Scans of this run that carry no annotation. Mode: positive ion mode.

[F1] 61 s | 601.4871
S (above 33% of base peak): 601.4867	194.9963	179.0011. M (8-33%): 229.0011	180.9805	214.9853	213.0070	197.0117	164.9856	210.9907	196.9751	198.9906. W (below 8%): 180.0023	195.9986	198.0098	230.0014	232.9938	214.0083	248.0089	199.9910	247.0116	215.9861	211.9909	267.0911	165.9836	216.9802	231.0011	281.1039	297.1000	232.0136	301.0912	166.9842	200.9891	151.0279	249.0013	249.0794.

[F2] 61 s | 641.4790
S (above 33% of base peak): 641.4771. M (8-33%): 137.0092	121.0124	153.0027	171.0139	391.3022	285.1204	601.4882	155.0170	603.4980	201.0212	199.0100	621.4877	217.0137	122.0135	602.4876	626.5819. W (below 8%): 230.9976	267.0977	154.0030	627.5759	622.4957	347.7340	604.4903	625.5759	407.3110	194.9947	232.9962	157.0201	229.0024	139.0051	173.0043	164.9850	214.0174	392.3048.

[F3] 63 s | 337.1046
S (above 33% of base peak): 337.1044. M (8-33%): 196.9520	178.9464. W (below 8%): 152.9665	134.9572.

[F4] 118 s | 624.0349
S (above 33% of base peak): 622.0297. M (8-33%): 540.0050. W (below 8%): 455.9854	415.9694	477.9930	413.9833	475.9970	541.0043	331.9496	558.0222	289.9418	393.9725	272.9377	602.0289	337.1051	457.9831	287.9442	125.9892	291.9382	411.9868	269.9388	292.9211	329.9561	351.9602	478.9852	309.9493	185.9477.

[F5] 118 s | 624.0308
S (above 33% of base peak): 622.0289. M (8-33%): 540.0056	477.9855	393.9715. W (below 8%): 455.9886	332.9422	475.9963	204.9747	624.0348	413.9818	415.9746	414.9831	310.9944	352.9398	291.9401	274.9290	290.9235	540.9988	331.9536	457.9844	334.9334	391.9819	558.0087.

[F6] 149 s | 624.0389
S (above 33% of base peak): 622.0304. M (8-33%): 540.0043	475.9962	331.9501. W (below 8%): 477.9937	558.0161	393.9682	204.9731	457.9837	415.9706	309.1945	287.9454	414.9579	455.9858	247.9325	373.9683	329.9534	541.0118	351.9623	395.9690	333.9472	624.0372.

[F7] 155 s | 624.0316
S (above 33% of base peak): 622.0283. M (8-33%): 540.0025	393.9745. W (below 8%): 475.9984	331.9584	455.9873	373.9596	413.9744	415.9731	477.9886	398.9649	416.9703	365.9672	371.9651	289.9442	353.9497	167.9981	291.9355	558.0159	311.9471	329.9520	247.9312	336.9430	475.9561	351.9627	541.0114	274.9330	457.9751.

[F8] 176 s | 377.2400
S (above 33% of base peak): 188.0527	205.0789. M (8-33%): 363.2245	170.1189	185.1654	171.1510	189.0548	138.0900	154.1239	213.1586	374.1915	209.1202	199.1437	107.0869	329.7077	280.1708. W (below 8%): 176.1064	173.0295	363.7263	154.0667	120.0840	206.0839	273.1575	135.0823	172.1538	360.1765	140.1044	214.1587	142.0848	306.6813	156.1036	314.6954	342.1634	277.1924	129.0692	375.2060.

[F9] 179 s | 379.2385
S (above 33% of base peak): 188.0531	205.0800	379.2380. M (8-33%): 171.1488	363.2247	363.7237	199.1445	189.0565	280.1675	185.1648	213.1599	170.1176	138.0915. W (below 8%): 154.1224	360.1728	173.0305	374.1884	186.1492	273.1611	140.1063	124.0761	156.1026	100.1124	342.1618	190.0519	206.0831	120.0810	309.2126	277.1869	218.1513	364.2250	116.0674	187.1454	186.0411	172.1530	98.0578.

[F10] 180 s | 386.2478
S (above 33% of base peak): 188.0541	386.2472	170.1178. M (8-33%): 205.0798	138.0916	370.2326	185.1647	189.0563	154.1228	100.1124	213.1594. W (below 8%): 370.7336	374.1900	280.1700	186.1492	190.0505	354.2198	171.1210	120.0804	173.0286	206.0814	227.1752	139.0942	260.1654	140.1064	124.0759	172.1320	199.1803	371.2339	187.1491	309.2162	155.1251	169.1348	136.0736	277.1906	292.1916.

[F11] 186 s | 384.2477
S (above 33% of base peak): 188.0531	205.0787. M (8-33%): 370.2322	185.1641	170.1168	154.1228	280.1689	100.1122	213.1595	370.7327	138.0905	189.0556. W (below 8%): 374.1883	186.1497	190.0477	124.0758	354.2197	371.2401	227.1776	277.1933	173.0272	375.1949	120.0806	123.0795	206.0860	246.1507	360.1758	292.1866	329.7010	260.1675	101.1145	207.1799	214.1649	350.2379	153.0986	110.0926.

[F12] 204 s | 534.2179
S (above 33% of base peak): 228.0014	170.0956	230.0002	170.1167	391.7254	268.1291	405.7208. M (8-33%): 534.2177	142.1226	392.2292	224.1001	167.0811	406.2257	298.1548	215.1160	437.2393	120.0810	171.1010	377.7217	234.1491	139.0843	269.1310	229.0046	222.1238	511.2149	187.1243	173.0930	230.9979	519.7228	179.0896	383.7193	243.1133	186.0862	326.1519	383.2170	185.1073.

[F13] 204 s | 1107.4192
S (above 33% of base peak): 1107.4216	1105.4187. M (8-33%): 1087.3990. W (below 8%): 1064.3973	1090.4208	437.2380.

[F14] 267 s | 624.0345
S (above 33% of base peak): 622.0286. M (8-33%): 540.0029. W (below 8%): 624.0346	477.9810	455.9844	558.0247	475.9908	337.1056	310.0098.

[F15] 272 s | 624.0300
S (above 33% of base peak): 622.0295. M (8-33%): 540.0047. W (below 8%): 558.0177	455.9856	477.9861	415.9690.

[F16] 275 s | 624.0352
S (above 33% of base peak): 622.0288. M (8-33%): 393.9660	540.0102	455.9838. W (below 8%): 416.9492	415.9742	477.9908	351.9592	332.9551	475.9940	287.9465	413.9754	457.9824	558.0219	290.9227	331.9529	246.9204	622.1061	624.0396.

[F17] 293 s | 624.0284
S (above 33% of base peak): 622.0291. M (8-33%): 540.0049	558.0182. W (below 8%): 337.1078	624.0364	331.9558	477.9934	475.9900	413.9815	351.9649	357.1453.

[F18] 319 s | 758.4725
S (above 33% of base peak): 758.4728. M (8-33%): 154.1203	186.1457	756.4283	497.2625	123.0820	724.4018.

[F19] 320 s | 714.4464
S (above 33% of base peak): 714.4438. M (8-33%): 711.4946.

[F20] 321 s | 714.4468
S (above 33% of base peak): 714.4467. W (below 8%): 601.3149.

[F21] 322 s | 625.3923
S (above 33% of base peak): 625.3906	622.0291. M (8-33%): 623.0336. W (below 8%): 415.0409	393.9834	455.9915	622.4429	199.1008	475.9919.

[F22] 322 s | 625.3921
S (above 33% of base peak): 625.3911	622.0256. M (8-33%): 623.0287. W (below 8%): 457.9928	287.9452	455.9891	393.9651	278.2159	414.9590	540.0067	622.4476	171.0583.

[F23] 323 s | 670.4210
S (above 33% of base peak): 670.4233. W (below 8%): 664.6118	668.4736	287.1439.

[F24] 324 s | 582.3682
S (above 33% of base peak): 582.3723. M (8-33%): 337.0986	243.1212	271.1475	580.2952	222.9126	215.1185.

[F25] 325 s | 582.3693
S (above 33% of base peak): 582.3680. W (below 8%): 337.0962	315.1744	365.1366	338.1093.

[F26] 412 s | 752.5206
S (above 33% of base peak): 752.5218. M (8-33%): 748.5673.

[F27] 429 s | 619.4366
S (above 33% of base peak): 540.0020	619.4380	477.9935	558.0250	393.9652	351.9572. M (8-33%): 289.9397	455.9837	337.1046	457.9855	331.9585	292.9242	411.9909	338.1063.

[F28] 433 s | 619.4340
S (above 33% of base peak): 540.0105	477.9864	619.4429	455.9844	393.9789	337.1070	331.9545	558.0165. M (8-33%): 413.9978	415.9705.

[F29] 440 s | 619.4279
S (above 33% of base peak): 539.9952	619.4324	477.9908	351.9677	172.0935	558.0320	337.1010.

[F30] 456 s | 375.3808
S (above 33% of base peak): 375.3821	304.3006. M (8-33%): 373.1616.

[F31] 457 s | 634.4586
S (above 33% of base peak): 633.4537	634.4567. W (below 8%): 633.6025.

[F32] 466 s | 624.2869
S (above 33% of base peak): 622.0283. M (8-33%): 624.2814	561.2502	331.9513	455.9894. W (below 8%): 541.0048	269.9379	562.2461	540.0051	329.9544	475.9958.

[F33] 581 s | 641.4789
S (above 33% of base peak): 641.4790. M (8-33%): 601.4868	603.4858	137.0075	153.0026. W (below 8%): 171.0146	183.0120	604.4843	121.0123	621.4915	602.4829	214.9854	194.9928	228.9989	213.0100	283.1111	171.0479.

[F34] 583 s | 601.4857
S (above 33% of base peak): 601.4860	178.9998	229.0028	213.0066	197.0123	194.9958	198.9894	214.9876. M (8-33%): 164.9846	180.9796	210.9916	196.9737	229.9999	180.0007	165.9858	247.0111	195.9949	214.0071. W (below 8%): 198.0111	211.0288	197.9765	199.9950	267.0900	249.0810	182.9992	249.0141	250.0773	215.9857	181.9824	297.0928	599.4321	151.0259	281.1062.

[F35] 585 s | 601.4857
S (above 33% of base peak): 601.4853	194.9956. M (8-33%): 213.0078	229.0026	179.0024	210.9910	197.0118	164.9848	180.9835	214.9873	196.9766	198.9936	232.9948	230.0021	214.0105	179.9992. W (below 8%): 230.9841	247.0130	199.9926	197.9772	598.5675	267.0921	580.4416	217.0166	211.9938	283.0853	182.9975	198.0114	237.0487	248.9865	192.9798	245.2283	268.0901	181.9811	300.0786.

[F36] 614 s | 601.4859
S (above 33% of base peak): 601.4857	229.0019	198.9910	213.0069	179.0019	194.9966. M (8-33%): 180.9814	197.0110	214.9868	210.9926	164.9844	247.0124	196.9732	214.0064	267.0909	230.0034	232.9967	215.9852. W (below 8%): 198.0112	217.0000	211.9913	230.9804	281.1086	182.9975	165.9855	199.9884	233.9969	258.0338	283.0931	248.0137	237.0432	200.9862	183.9963	344.2221	584.4847	179.9978.

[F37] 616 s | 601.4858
S (above 33% of base peak): 601.4877	229.0011	179.0011	197.0117	194.9968	213.0076. M (8-33%): 180.9799	198.9912	210.9902	214.9859	195.9960	196.9754	164.9842	180.0016	247.0135	199.9902	230.0000	198.0126	197.9733	165.9867. W (below 8%): 232.9933	181.9778	231.0025	344.2280	216.9870	230.9783	200.9856	192.9778	267.0910	211.9886	281.1106	166.9838	283.0953	219.0272	205.0169	215.9877.

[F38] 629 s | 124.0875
S (above 33% of base peak): 124.0872. M (8-33%): 107.0604. W (below 8%): 122.0987.

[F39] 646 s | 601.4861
S (above 33% of base peak): 601.4857	194.9976. M (8-33%): 179.0012	213.0056	229.0028	197.0115	214.9871	180.9797	164.9844	210.9918	247.0136	196.9765	198.9900	195.9975	231.0102	215.9876	249.0763	182.9927. W (below 8%): 232.9957	230.0005	180.0022	181.9826	214.0061	283.0821	248.0118	281.1053	198.0102	165.9839	267.0916	199.9900	250.0812	282.1085	166.9817	248.9916	179.9693	284.0894.

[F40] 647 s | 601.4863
S (above 33% of base peak): 601.4854	229.0012	194.9970	179.0003	214.9857	213.0070. M (8-33%): 197.0124	164.9848	198.9908	180.9807	210.9918	196.9726	247.0128	182.9959	214.0089	180.0005	232.9966	267.0894	198.0115	195.9980	215.9833. W (below 8%): 231.0008	166.9806	212.9722	181.9807	230.0022	182.9584	301.0971	200.9899	217.0043	248.0031	249.0799	248.9939	199.9918	284.0834	223.0255.

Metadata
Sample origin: Cyanobacteria
MS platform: maXis
Title: Cyanobacteria Plate 32 33 34
Repository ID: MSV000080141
